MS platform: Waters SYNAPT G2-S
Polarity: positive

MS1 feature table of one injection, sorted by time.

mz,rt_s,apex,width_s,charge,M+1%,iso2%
205.015,74,6.3e2,25,-,-,-
114.971,74,5.0e2,32,-,-,-
301.075,74,4.5e2,99,-,-,-
172.040,74,3.0e2,21,-,-,-
239.938,74,2.9e2,23,-,-,-
135.946,74,2.4e2,25,-,-,-
234.953,74,2.3e2,16,-,-,-
213.892,74,2.2e2,56,-,-,-
174.034,79,2.8e3,36,1,7,-
150.915,79,1.5e3,56,-,-,-
173.930,79,1.0e3,40,-,-,-
209.077,79,8.9e2,28,-,-,-
100.932,79,8.8e2,56,-,-,-
192.941,79,6.1e2,64,-,-,-
112.988,79,4.6e2,28,-,-,-
207.968,79,3.6e2,44,-,-,-
101.964,79,3.6e2,41,-,-,-
252.011,79,3.2e2,41,-,-,-
250.991,79,3.0e2,44,-,-,-
276.992,79,2.6e2,25,-,-,-
285.882,79,2.4e2,100,-,-,-
313.881,79,2.1e2,33,-,-,-
347.812,79,2.0e2,36,-,-,-
115.007,79,1.3e2,25,-,-,-
229.899,82,1.9e3,40,-,-,-
156.023,82,7.7e2,40,-,-,-
208.957,82,7.1e2,25,-,-,-
305.951,82,6.5e2,52,-,-,-
156.042,82,5.1e2,51,-,-,-
160.964,82,5.0e2,44,-,-,-
127.980,82,4.4e2,59,-,-,-
328.966,82,4.3e2,41,-,-,-
228.891,82,2.9e2,36,-,-,-
134.942,82,2.9e2,36,-,-,-
339.833,82,2.7e2,40,-,-,-
213.923,82,2.6e2,36,-,-,-
243.884,82,2.4e2,33,-,-,-
231.898,82,2.3e2,31,-,-,-
158.970,82,1.8e2,20,-,-,-
115.989,82,1.7e2,36,-,-,-
114.958,82,1.7e2,44,-,-,-
366.106,82,1.5e2,23,-,-,-
287.941,87,3.3e3,40,1,24,9
116.974,87,7.1e2,56,-,-,-
218.867,87,6.9e2,44,-,-,-
168.925,87,5.8e2,33,-,-,-
258.889,87,3.5e2,15,-,-,-
217.893,87,2.1e2,23,-,-,-
367.831,87,1.8e2,33,-,-,-
239.874,87,1.2e2,44,-,-,-
251.906,90,6.8e2,36,-,-,-
114.973,90,5.3e2,15,-,-,-
357.840,90,5.1e2,44,-,-,-
411.756,90,4.8e2,33,-,-,-
216.941,90,4.3e2,36,-,-,-
185.889,90,3.6e2,23,-,-,-
278.985,90,3.5e2,43,-,-,-
131.987,90,3.0e2,52,-,-,-
117.936,90,2.9e2,44,-,-,-
291.860,90,2.4e2,52,-,-,-
199.023,90,2.2e2,36,-,-,-
144.991,90,1.9e2,20,-,-,-
402.803,90,1.6e2,28,-,-,-
263.905,90,1.5e2,31,-,-,-
194.909,90,1.5e2,28,-,-,-
350.821,90,1.4e2,20,-,-,-
113.976,94,1.9e3,59,-,-,-
269.916,94,9.3e2,51,-,-,-
279.863,94,7.7e2,44,-,-,-
237.958,94,7.3e2,33,-,-,-
307.860,94,5.8e2,40,-,-,-
143.960,94,4.3e2,68,-,-,-
241.883,94,4.1e2,24,-,-,-
153.007,94,3.1e2,52,-,-,-
234.861,94,2.5e2,28,-,-,-
296.905,94,2.1e2,24,-,-,-
172.861,94,1.9e2,25,-,-,-
306.949,94,1.8e2,28,-,-,-
317.937,94,1.4e2,20,-,-,-
111.968,99,9.1e2,76,-,-,-
115.967,99,5.2e2,16,-,-,-
375.852,99,2.7e2,36,-,-,-
136.931,99,2.7e2,64,-,-,-
140.962,99,2.5e2,68,-,-,-
141.072,99,2.4e2,24,-,-,-
112.979,99,1.8e2,44,-,-,-
407.821,99,1.7e2,28,-,-,-
193.931,102,5.8e2,72,-,-,-
246.894,102,5.0e2,51,-,-,-
262.857,102,4.4e2,28,-,-,-
185.985,102,4.3e2,59,-,-,-
178.909,102,4.1e2,64,-,-,-
273.887,102,3.4e2,33,-,-,-
287.918,102,3.3e2,20,-,-,-
227.903,102,1.9e2,24,-,-,-
335.864,102,1.9e2,28,-,-,-
194.117,107,1.5e3,20,-,-,-
230.890,107,5.2e2,44,-,-,-
193.940,107,2.1e2,72,-,-,-
213.919,107,2.0e2,21,-,-,-
